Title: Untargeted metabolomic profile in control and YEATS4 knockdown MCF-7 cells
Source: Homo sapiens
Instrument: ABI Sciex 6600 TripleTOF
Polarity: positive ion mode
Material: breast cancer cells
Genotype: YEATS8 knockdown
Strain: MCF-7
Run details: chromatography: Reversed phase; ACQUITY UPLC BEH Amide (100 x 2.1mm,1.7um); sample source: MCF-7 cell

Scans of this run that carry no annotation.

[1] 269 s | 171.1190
	40.967(21.4)
	72.045(100.0)
	81.078(25.0)
	83.089(25.0)
	83.900(25.0)
	84.084(25.0)
	94.063(50.0)
	112.957(25.0)
	125.102(25.0)
	155.085(25.0)

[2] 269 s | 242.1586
	54.986(3.6)
	56.046(1.8)
	71.952(3.6)
	83.000(3.6)
	89.996(1.8)
	98.977(100.0)
	99.981(26.4)
	101.010(1.8)
	141.045(7.2)
	166.105(3.6)

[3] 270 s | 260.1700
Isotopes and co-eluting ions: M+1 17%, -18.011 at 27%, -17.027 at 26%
	54.986(4.6)
	83.061(6.4)
	84.046(12.8)
	86.097(7.1)
	98.977(100.0)
	100.979(1.8)
	116.990(1.4)
	129.070(1.4)
	130.052(1.8)
	132.105(1.8)

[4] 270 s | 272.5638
	52.990(6.5)
	83.065(12.9)
	86.097(12.9)
	97.990(12.9)
	98.980(100.0)
	141.985(12.9)
	152.079(12.9)
	170.046(12.9)
	171.061(12.9)
	254.943(12.9)

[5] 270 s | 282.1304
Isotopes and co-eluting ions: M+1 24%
	54.988(4.3)
	73.032(4.3)
	98.977(78.8)
	104.109(4.3)
	120.082(4.3)
	150.082(100.0)
	169.089(4.3)
	176.004(4.3)
	199.986(6.5)
	240.991(27.4)

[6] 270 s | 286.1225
	70.072(48.7)
	98.978(48.7)
	154.078(81.1)
	154.934(100.0)
	173.100(48.7)
	176.043(48.7)
	184.949(48.7)
	196.086(48.7)
	204.047(92.3)
	241.000(48.7)

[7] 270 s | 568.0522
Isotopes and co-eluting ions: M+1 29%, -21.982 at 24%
	154.938(25.0)
	195.095(25.0)
	204.033(25.0)
	246.871(25.0)
	305.777(25.0)
	328.061(25.0)
	340.730(25.0)
	395.328(50.0)
	410.063(100.0)
	486.039(100.0)

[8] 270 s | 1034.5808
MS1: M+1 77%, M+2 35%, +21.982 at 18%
	154.890(16.5)
	160.912(16.5)
	211.107(16.5)
	297.942(33.1)
	312.938(16.5)
	368.837(16.5)
	372.007(16.5)
	405.488(16.5)
	410.037(16.5)
	1034.589(100.0)

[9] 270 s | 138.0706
	41.943(42.8)
	44.978(42.8)
	47.059(42.8)
	53.914(50.0)
	67.959(50.0)
	83.032(50.0)
	92.056(100.0)
	94.051(50.0)
	96.060(100.0)
	114.947(50.0)

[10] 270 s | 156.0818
	56.049(22.3)
	56.963(22.3)
	68.051(22.3)
	72.082(22.3)
	72.937(22.3)
	81.047(44.6)
	83.061(85.4)
	93.045(55.7)
	110.077(100.0)
	118.068(33.4)

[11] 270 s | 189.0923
	43.017(13.8)
	44.050(27.6)
	59.051(13.8)
	64.955(13.8)
	70.066(41.5)
	84.082(55.3)
	86.098(93.8)
	90.056(41.5)
	98.981(27.6)
	106.970(100.0)

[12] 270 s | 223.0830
	71.954(9.6)
	83.000(24.0)
	88.026(9.6)
	97.051(9.6)
	98.976(100.0)
	99.981(26.4)
	102.973(9.6)
	111.005(9.6)
	124.027(14.4)
	141.044(19.2)
